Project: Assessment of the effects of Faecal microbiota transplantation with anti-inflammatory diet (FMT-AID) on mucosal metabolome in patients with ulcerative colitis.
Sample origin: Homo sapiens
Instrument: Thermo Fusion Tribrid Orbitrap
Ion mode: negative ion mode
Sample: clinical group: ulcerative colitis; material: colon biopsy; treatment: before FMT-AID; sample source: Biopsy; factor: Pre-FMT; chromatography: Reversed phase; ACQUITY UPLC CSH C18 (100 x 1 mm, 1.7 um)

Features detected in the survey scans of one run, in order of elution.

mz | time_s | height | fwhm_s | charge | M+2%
373.173 | 315 | 1.6e4 | 12 | - | -
335.136 | 315 | 1.3e4 | 23 | - | -
298.177 | 315 | 1.3e4 | 7 | - | -
468.561 | 315 | 1.1e4 | 123 | - | -
201.113 | 315 | 8.7e3 | 82 | - | -
254.991 | 315 | 8.6e3 | 12 | - | -
222.950 | 315 | 8.1e3 | 57 | - | -
450.088 | 317 | 1.0e5 | 9 | - | -
185.043 | 317 | 8.1e4 | 7 | - | -
589.114 | 317 | 4.7e4 | 46 | - | -
202.033 | 317 | 2.6e4 | 7 | - | -
247.014 | 317 | 1.7e4 | 7 | - | -
512.059 | 317 | 1.1e4 | 9 | - | -
308.125 | 317 | 1.1e4 | 7 | - | -
299.919 | 317 | 9.6e3 | 48 | - | -
252.904 | 317 | 7.2e3 | 16 | - | -
628.070 | 318 | 4.1e4 | 114 | 1 | -
91.013 | 318 | 4.1e4 | 9 | - | -
395.157 | 318 | 2.0e4 | 9 | - | -
289.886 | 318 | 1.8e4 | 146 | - | -
245.114 | 318 | 1.6e4 | 14 | - | -
328.152 | 318 | 1.6e4 | 7 | - | -
356.146 | 318 | 1.3e4 | 11 | - | -
175.061 | 318 | 9.9e3 | 23 | - | -
221.093 | 318 | 8.1e3 | 7 | - | -
173.118 | 318 | 6.4e3 | 27 | - | -
144.066 | 320 | 6.7e4 | 171 | - | -
346.162 | 320 | 3.2e4 | 11 | - | -
324.193 | 320 | 2.6e4 | 20 | - | -
458.226 | 320 | 1.4e4 | 7 | - | -
118.933 | 320 | 1.3e4 | 469 | - | -
332.147 | 320 | 8.8e3 | 9 | - | -
137.035 | 320 | 6.9e3 | 41 | - | -
342.060 | 320 | 6.5e3 | 12 | - | -
91.013 | 322 | 4.4e4 | 36 | - | -
124.040 | 322 | 2.1e4 | 435 | - | -
167.033 | 322 | 1.5e4 | 9 | - | -
355.199 | 322 | 1.1e4 | 25 | - | -
298.141 | 324 | 1.0e5 | 7 | - | -
429.155 | 324 | 7.4e4 | 7 | - | -
394.011 | 324 | 6.0e4 | 9 | - | -
401.028 | 324 | 5.5e4 | 9 | - | -
348.005 | 324 | 4.9e4 | 9 | - | -
495.257 | 324 | 3.8e4 | 7 | - | -
407.045 | 324 | 2.8e4 | 7 | - | -
351.013 | 324 | 2.5e4 | 9 | - | -
443.993 | 324 | 2.4e4 | 7 | - | -
261.041 | 324 | 2.4e4 | 7 | - | -
469.016 | 324 | 2.3e4 | 9 | - | -
461.998 | 324 | 2.3e4 | 7 | - | -
537.003 | 324 | 1.3e4 | 7 | - | -
229.156 | 324 | 9.4e3 | 9 | - | -
475.033 | 324 | 9.3e3 | 7 | - | -
137.991 | 324 | 7.9e3 | 18 | - | -
314.172 | 326 | 2.7e4 | 11 | - | -
343.199 | 326 | 2.0e4 | 7 | - | -
284.162 | 326 | 1.3e4 | 9 | - | -
466.085 | 326 | 1.2e4 | 110 | - | -
660.131 | 326 | 1.2e4 | 39 | - | -
668.096 | 326 | 1.2e4 | 119 | - | -
184.993 | 326 | 1.1e4 | 135 | - | -
305.028 | 326 | 9.5e3 | 62 | - | -
150.026 | 326 | 7.7e3 | 20 | - | -
509.598 | 326 | 7.6e3 | 21 | - | -
169.014 | 326 | 6.3e3 | 28 | - | -
583.360 | 327 | 4.1e4 | 9 | 1 | -
324.037 | 327 | 2.9e4 | 107 | 2 | -
456.210 | 327 | 2.1e4 | 7 | - | -
414.236 | 327 | 1.6e4 | 7 | - | -
199.088 | 327 | 1.4e4 | 9 | - | -
497.189 | 329 | 4.7e4 | 7 | - | -
345.053 | 329 | 3.3e4 | 11 | - | -
297.156 | 329 | 3.2e4 | 7 | - | -
360.142 | 329 | 1.2e4 | 16 | - | -
601.357 | 329 | 1.1e4 | 7 | - | -
237.908 | 329 | 8.8e3 | 103 | - | -
293.060 | 329 | 8.7e3 | 9 | - | -
541.299 | 331 | 7.5e4 | 9 | 1 | -
291.045 | 331 | 3.5e4 | 20 | - | -
259.076 | 331 | 3.0e4 | 9 | - | -
513.341 | 331 | 2.9e4 | 9 | - | -
732.289 | 331 | 2.9e4 | 7 | - | -
272.162 | 331 | 2.4e4 | 12 | - | -
295.128 | 331 | 2.1e4 | 18 | - | -
209.927 | 331 | 1.3e4 | 219 | - | -
464.215 | 331 | 1.1e4 | 7 | - | -
194.990 | 331 | 1.0e4 | 160 | - | -
689.074 | 331 | 7.9e3 | 14 | - | -
232.935 | 331 | 6.2e3 | 14 | - | -
227.104 | 333 | 5.2e4 | 9 | - | -
328.188 | 333 | 2.1e4 | 12 | - | -
422.180 | 333 | 1.9e4 | 7 | - | -
330.167 | 333 | 1.9e4 | 16 | - | -
316.152 | 333 | 1.8e4 | 25 | - | -
381.215 | 333 | 1.7e4 | 11 | - | -
393.142 | 333 | 1.3e4 | 7 | - | -
262.083 | 333 | 7.6e3 | 14 | - | -
667.093 | 334 | 4.4e4 | 124 | - | -
302.136 | 334 | 4.0e4 | 11 | - | -
219.051 | 334 | 3.5e4 | 12 | - | -
295.140 | 334 | 3.3e4 | 9 | - | -
566.208 | 334 | 3.2e4 | 7 | - | -
208.062 | 334 | 2.9e4 | 9 | - | -
127.040 | 334 | 2.4e4 | 12 | - | -
249.038 | 334 | 2.4e4 | 7 | - | -
125.024 | 334 | 2.2e4 | 14 | - | -
649.082 | 334 | 2.1e4 | 149 | - | -
219.087 | 334 | 1.7e4 | 7 | - | -
319.097 | 334 | 1.4e4 | 9 | - | -
576.231 | 334 | 9.3e3 | 14 | - | -
286.908 | 334 | 7.9e3 | 89 | - | -
174.960 | 334 | 7.8e3 | 16 | - | -
238.001 | 334 | 6.0e3 | 14 | - | -
90.994 | 336 | 4.6e4 | 23 | - | -
399.189 | 336 | 3.9e4 | 9 | - | -
126.905 | 336 | 3.2e4 | 11 | - | -
157.051 | 336 | 2.9e4 | 291 | - | -
279.099 | 336 | 2.1e4 | 7 | - | -
161.082 | 336 | 2.0e4 | 14 | - | -
385.210 | 336 | 9.3e3 | 12 | - | -
222.950 | 336 | 8.4e3 | 20 | - | -
148.939 | 336 | 6.7e3 | 16 | - | -
465.583 | 338 | 3.7e4 | 99 | - | -
302.172 | 338 | 1.8e4 | 9 | - | -
188.093 | 338 | 1.2e4 | 9 | - | -
195.989 | 338 | 7.3e3 | 82 | - | -
192.050 | 340 | 9.5e4 | 7 | - | -
275.032 | 340 | 7.0e4 | 9 | - | -
142.051 | 340 | 5.8e4 | 14 | - | -
320.012 | 340 | 4.1e4 | 7 | - | -
289.980 | 340 | 2.9e4 | 7 | - | -
148.044 | 340 | 2.7e4 | 9 | - | -
326.029 | 340 | 2.6e4 | 7 | - | -
112.999 | 340 | 2.3e4 | 20 | - | -
523.216 | 340 | 1.9e4 | 7 | - | -
388.000 | 340 | 1.5e4 | 7 | - | -
516.243 | 340 | 1.4e4 | 7 | - | -
89.034 | 340 | 1.3e4 | 11 | - | -
429.211 | 340 | 1.2e4 | 7 | - | -
196.062 | 340 | 7.6e3 | 16 | - | -
146.025 | 340 | 7.0e3 | 28 | - | -
113.061 | 340 | 6.9e3 | 18 | - | -
311.935 | 340 | 6.4e3 | 14 | - | -
192.030 | 342 | 4.3e4 | 18 | - | -
188.035 | 342 | 2.8e4 | 23 | - | -
427.220 | 342 | 1.6e4 | 7 | - | -
460.108 | 342 | 1.4e4 | 64 | - | -
312.193 | 342 | 1.0e4 | 7 | - | -
457.047 | 342 | 9.2e3 | 60 | - | -
155.035 | 342 | 9.1e3 | 222 | - | -
196.986 | 343 | 2.6e4 | 119 | - | -
428.288 | 343 | 1.9e4 | 11 | - | -
89.015 | 343 | 1.5e4 | 23 | - | -
298.177 | 343 | 1.2e4 | 9 | - | -
393.178 | 343 | 1.1e4 | 11 | - | -
112.972 | 343 | 9.5e3 | 99 | - | -
174.020 | 343 | 8.8e3 | 14 | - | -
427.063 | 343 | 8.4e3 | 37 | - | -
225.017 | 343 | 8.0e3 | 25 | - | -
309.857 | 343 | 7.2e3 | 20 | - | -
173.118 | 343 | 6.9e3 | 32 | - | -
204.967 | 343 | 6.7e3 | 21 | - | -
220.062 | 345 | 6.0e4 | 20 | - | -
314.172 | 345 | 3.0e4 | 11 | - | -
490.231 | 345 | 2.0e4 | 7 | - | -
229.156 | 345 | 1.6e4 | 9 | - | -
359.194 | 345 | 1.5e4 | 9 | - | -
176.035 | 345 | 1.1e4 | 34 | - | -
142.929 | 345 | 9.0e3 | 226 | - | -
116.915 | 345 | 8.6e3 | 103 | - | -
199.001 | 345 | 7.5e3 | 16 | - | -
154.996 | 345 | 7.2e3 | 12 | - | -
158.082 | 347 | 1.1e5 | 14 | 1 | -
259.130 | 347 | 6.1e4 | 7 | - | -
446.072 | 347 | 4.3e4 | 117 | - | -
253.047 | 347 | 3.6e4 | 11 | - | -
284.162 | 347 | 3.6e4 | 11 | - | -
322.141 | 347 | 2.9e4 | 11 | - | -
708.395 | 347 | 2.0e4 | 9 | - | -
508.205 | 347 | 1.7e4 | 7 | - | -
476.558 | 347 | 1.0e4 | 55 | - | -
206.046 | 349 | 4.0e4 | 11 | - | -
258.039 | 349 | 3.4e4 | 5 | - | -
128.017 | 349 | 3.3e4 | 18 | - | -
246.887 | 349 | 2.4e4 | 245 | - | -
234.041 | 349 | 1.8e4 | 11 | - | -
283.057 | 349 | 1.6e4 | 18 | - | -
292.131 | 349 | 1.2e4 | 9 | - | -
381.215 | 349 | 9.2e3 | 7 | - | -
380.147 | 350 | 2.8e4 | 11 | - | -
174.960 | 350 | 8.1e3 | 23 | - | -
584.378 | 352 | 1.7e4 | 7 | - | -
350.136 | 352 | 1.3e4 | 9 | - | -
469.591 | 352 | 8.3e3 | 20 | - | -
137.991 | 352 | 7.8e3 | 30 | - | -
166.059 | 352 | 6.3e3 | 11 | - | -
624.264 | 354 | 2.6e4 | 9 | - | -
112.999 | 354 | 2.5e4 | 9 | - | -
577.263 | 354 | 1.6e4 | 7 | - | -
89.025 | 354 | 1.5e4 | 41 | - | -
446.574 | 354 | 1.3e4 | 99 | - | -
279.099 | 354 | 1.2e4 | 7 | - | -
169.051 | 354 | 1.1e4 | 169 | - | -
254.917 | 354 | 1.0e4 | 123 | - | -
681.286 | 356 | 1.1e5 | 11 | 1 | -
410.157 | 356 | 9.6e4 | 9 | 1 | -
416.215 | 356 | 8.7e4 | 7 | 1 | -
403.220 | 356 | 2.8e4 | 9 | - | -
328.188 | 356 | 2.1e4 | 12 | - | -
684.304 | 356 | 1.8e4 | 9 | - | -
375.878 | 356 | 1.4e4 | 142 | - | -
89.015 | 356 | 1.3e4 | 92 | - | -
357.215 | 356 | 1.2e4 | 7 | - | -
90.997 | 356 | 1.0e4 | 76 | - | -
656.363 | 356 | 9.5e3 | 7 | - | -
252.904 | 356 | 8.4e3 | 117 | - | -
286.996 | 356 | 7.5e3 | 20 | - | -
137.036 | 356 | 7.1e3 | 20 | - | -
515.284 | 358 | 7.2e4 | 11 | 1 | -
426.561 | 358 | 2.5e4 | 80 | - | -
649.793 | 358 | 1.5e4 | 9 | - | -
270.006 | 358 | 9.3e3 | 14 | - | -
172.958 | 358 | 7.1e3 | 36 | - | -
128.072 | 358 | 6.7e3 | 11 | - | -
138.056 | 359 | 9.8e4 | 9 | - | -
202.018 | 359 | 6.7e4 | 27 | - | -
281.112 | 359 | 5.7e4 | 9 | - | -
182.046 | 359 | 3.9e4 | 9 | - | -
648.300 | 359 | 2.3e4 | 9 | - | -
342.167 | 359 | 1.6e4 | 7 | - | -
272.967 | 359 | 1.6e4 | 144 | - | -
291.045 | 359 | 1.3e4 | 9 | - | -
324.193 | 359 | 1.2e4 | 9 | - | -
653.837 | 359 | 9.9e3 | 7 | - | -
213.067 | 359 | 9.6e3 | 7 | - | -
121.944 | 359 | 8.1e3 | 57 | - | -
208.935 | 359 | 7.4e3 | 11 | - | -
394.125 | 359 | 7.2e3 | 9 | - | -
174.981 | 359 | 7.2e3 | 89 | - | -
170.986 | 359 | 7.2e3 | 18 | - | -
341.183 | 359 | 6.4e3 | 9 | - | -
231.871 | 359 | 6.4e3 | 39 | - | -
402.179 | 361 | 9.8e4 | 11 | 1 | -
661.320 | 361 | 3.4e4 | 11 | 2 | -
336.120 | 361 | 1.8e4 | 14 | - | -
576.243 | 361 | 1.7e4 | 9 | - | -
248.900 | 361 | 1.5e4 | 172 | - | -
470.166 | 361 | 1.4e4 | 7 | - | -
328.152 | 361 | 1.3e4 | 11 | - | -
601.336 | 361 | 8.4e3 | 9 | - | -
145.942 | 361 | 6.5e3 | 21 | - | -
176.960 | 363 | 1.7e4 | 181 | - | -
162.934 | 363 | 1.2e4 | 37 | - | -
701.421 | 363 | 9.9e3 | 7 | - | -
140.012 | 363 | 8.1e3 | 28 | - | -
232.935 | 363 | 8.0e3 | 64 | - | -
336.891 | 363 | 7.7e3 | 80 | - | -
371.194 | 363 | 7.6e3 | 9 | - | -
376.067 | 363 | 6.9e3 | 11 | - | -
159.979 | 363 | 6.8e3 | 14 | - | -
90.994 | 365 | 4.1e4 | 57 | - | -
276.088 | 365 | 4.1e4 | 7 | - | -
660.275 | 365 | 3.1e4 | 9 | - | -
289.065 | 365 | 1.9e4 | 7 | - | -
228.960 | 365 | 1.5e4 | 201 | - | -
369.861 | 365 | 1.0e4 | 169 | - | -
166.015 | 365 | 8.3e3 | 23 | - | -
232.945 | 365 | 8.1e3 | 59 | - | -
221.082 | 365 | 8.1e3 | 123 | - | -
100.926 | 365 | 6.7e3 | 23 | - | -
529.263 | 366 | 1.6e4 | 14 | - | -
324.529 | 366 | 1.3e4 | 183 | - | -
174.960 | 366 | 8.0e3 | 18 | - | -
325.901 | 366 | 7.1e3 | 7 | - | -
253.919 | 366 | 6.1e3 | 23 | - | -
219.952 | 368 | 1.6e4 | 206 | - | -
166.924 | 368 | 1.6e4 | 227 | - | -
477.566 | 368 | 1.2e4 | 135 | - | -
446.205 | 368 | 1.0e4 | 7 | - | -
90.997 | 368 | 9.8e3 | 28 | - | -
469.591 | 368 | 9.6e3 | 18 | - | -
139.040 | 368 | 8.0e3 | 165 | - | -
157.012 | 370 | 6.1e4 | 231 | - | -
220.065 | 370 | 5.7e4 | 9 | - | -
146.923 | 370 | 3.9e4 | 30 | - | -
246.968 | 370 | 1.4e4 | 147 | - | -
227.894 | 370 | 1.1e4 | 142 | - | -
314.172 | 370 | 8.8e3 | 21 | - | -
421.884 | 370 | 8.7e3 | 75 | - | -
150.982 | 370 | 8.5e3 | 108 | - | -
91.013 | 372 | 4.7e4 | 14 | - | -
489.572 | 372 | 9.9e3 | 50 | - | -
437.849 | 372 | 9.3e3 | 105 | - | -
342.060 | 372 | 7.3e3 | 59 | - | -
411.127 | 373 | 5.2e4 | 7 | - | -
218.982 | 373 | 2.3e4 | 254 | - | -
112.999 | 373 | 2.3e4 | 27 | - | -
364.152 | 373 | 1.1e4 | 12 | - | -
387.225 | 373 | 9.7e3 | 9 | - | -
208.935 | 373 | 7.5e3 | 25 | - | -
582.881 | 373 | 7.2e3 | 27 | - | -
320.886 | 373 | 7.2e3 | 18 | - | -
178.051 | 375 | 5.1e4 | 11 | - | -
787.458 | 375 | 5.0e4 | 11 | 1 | -
500.309 | 375 | 3.3e4 | 11 | 1 | -
372.902 | 375 | 3.2e4 | 171 | - | -
119.947 | 375 | 2.2e4 | 75 | - | -
627.122 | 375 | 1.3e4 | 123 | - | -
369.215 | 375 | 9.8e3 | 16 | - | -
518.283 | 375 | 9.8e3 | 9 | - | -
201.077 | 375 | 9.6e3 | 43 | - | -
206.046 | 375 | 9.0e3 | 9 | - | -
368.890 | 375 | 8.3e3 | 133 | - | -
298.177 | 375 | 7.2e3 | 23 | - | -
135.902 | 375 | 6.7e3 | 48 | - | -
354.957 | 375 | 6.4e3 | 11 | - | -
413.241 | 377 | 7.7e4 | 11 | 1 | -
445.231 | 377 | 2.1e4 | 9 | - | -
497.569 | 377 | 8.4e3 | 18 | - | -
139.004 | 377 | 7.5e3 | 43 | - | -
160.893 | 377 | 7.3e3 | 48 | - | -
233.103 | 379 | 4.2e4 | 7 | - | -
118.927 | 379 | 3.6e4 | 537 | - | -
763.357 | 379 | 3.0e4 | 9 | 2 | -
315.096 | 379 | 2.4e4 | 7 | - | -
564.315 | 379 | 2.3e4 | 11 | - | -
174.951 | 379 | 1.8e4 | 217 | - | -
413.204 | 379 | 1.0e4 | 23 | - | -
220.025 | 379 | 6.6e3 | 12 | - | -
237.062 | 379 | 6.4e3 | 53 | - | -
169.992 | 381 | 1.1e5 | 12 | 1 | -
126.002 | 381 | 5.0e4 | 12 | - | -
146.961 | 381 | 4.7e4 | 320 | - | -
252.088 | 381 | 4.2e4 | 9 | - | -
206.973 | 381 | 3.6e4 | 247 | - | -
237.979 | 381 | 2.3e4 | 11 | - | -
545.745 | 381 | 2.1e4 | 9 | - | -
284.162 | 381 | 2.1e4 | 18 | - | -
414.214 | 381 | 1.8e4 | 7 | - | -
607.078 | 381 | 1.1e4 | 131 | - | -
168.991 | 381 | 6.8e3 | 27 | - | -
381.215 | 382 | 2.8e4 | 14 | - | -
497.273 | 382 | 8.5e3 | 12 | - | -
175.061 | 382 | 8.4e3 | 14 | - | -
403.879 | 382 | 8.3e3 | 44 | - | -
208.054 | 382 | 7.8e3 | 50 | - | -
154.996 | 382 | 6.7e3 | 30 | - | -
263.104 | 384 | 2.1e4 | 11 | - | -
508.877 | 384 | 1.5e4 | 87 | - | -
132.868 | 384 | 1.4e4 | 89 | - | -
544.274 | 384 | 1.2e4 | 7 | - | -
289.936 | 384 | 8.9e3 | 37 | - | -
299.073 | 384 | 8.4e3 | 36 | - | -
732.289 | 384 | 8.1e3 | 7 | - | -
129.976 | 386 | 8.3e4 | 139 | - | -
757.401 | 386 | 3.9e4 | 11 | 1 | -
173.926 | 386 | 2.7e4 | 146 | - | -
134.865 | 386 | 1.1e4 | 69 | - | -
162.982 | 386 | 8.0e3 | 46 | - | -
112.004 | 386 | 7.9e3 | 44 | - | -
100.004 | 386 | 7.2e3 | 18 | - | -
172.061 | 386 | 7.1e3 | 67 | - | -
320.052 | 386 | 7.1e3 | 34 | - | -
273.002 | 386 | 6.0e3 | 30 | - | -
164.927 | 388 | 4.7e4 | 231 | - | -
184.916 | 388 | 3.2e4 | 249 | - | -
514.894 | 388 | 1.5e4 | 75 | - | -
243.947 | 388 | 1.4e4 | 251 | - | -
171.947 | 388 | 1.1e4 | 142 | - | -
443.866 | 388 | 9.5e3 | 110 | - | -
166.059 | 388 | 7.3e3 | 34 | - | -
91.013 | 389 | 4.7e4 | 27 | - | -
180.030 | 389 | 3.6e4 | 48 | - | -
601.296 | 389 | 2.4e4 | 9 | - | -
318.146 | 389 | 2.3e4 | 11 | - | -
136.040 | 389 | 1.3e4 | 425 | - | -
348.156 | 389 | 1.1e4 | 9 | - | -
162.934 | 389 | 9.6e3 | 30 | - | -
167.035 | 389 | 6.5e3 | 32 | - | -
378.919 | 391 | 5.9e4 | 171 | - | -
304.914 | 391 | 5.5e4 | 229 | - | -
210.041 | 391 | 3.3e4 | 44 | - | -
446.906 | 391 | 2.9e4 | 85 | - | -
440.889 | 391 | 2.6e4 | 167 | - | -
307.891 | 391 | 2.0e4 | 163 | - | -
173.539 | 391 | 1.1e4 | 36 | - | -
450.582 | 391 | 1.1e4 | 130 | - | -
576.864 | 391 | 1.0e4 | 153 | - | -
316.888 | 391 | 8.1e3 | 46 | - | -
140.012 | 391 | 6.8e3 | 18 | - | -
115.003 | 391 | 6.1e3 | 14 | - | -
565.048 | 393 | 4.1e4 | 219 | - | -
330.204 | 393 | 1.6e4 | 9 | - | -
246.937 | 393 | 7.4e3 | 89 | - | -
137.035 | 393 | 6.5e3 | 9 | - | -
421.013 | 395 | 6.1e4 | 7 | - | -
438.003 | 395 | 3.2e4 | 5 | - | -
410.984 | 395 | 1.7e4 | 5 | - | -
325.862 | 395 | 1.7e4 | 130 | - | -
506.959 | 395 | 1.4e4 | 7 | - | -
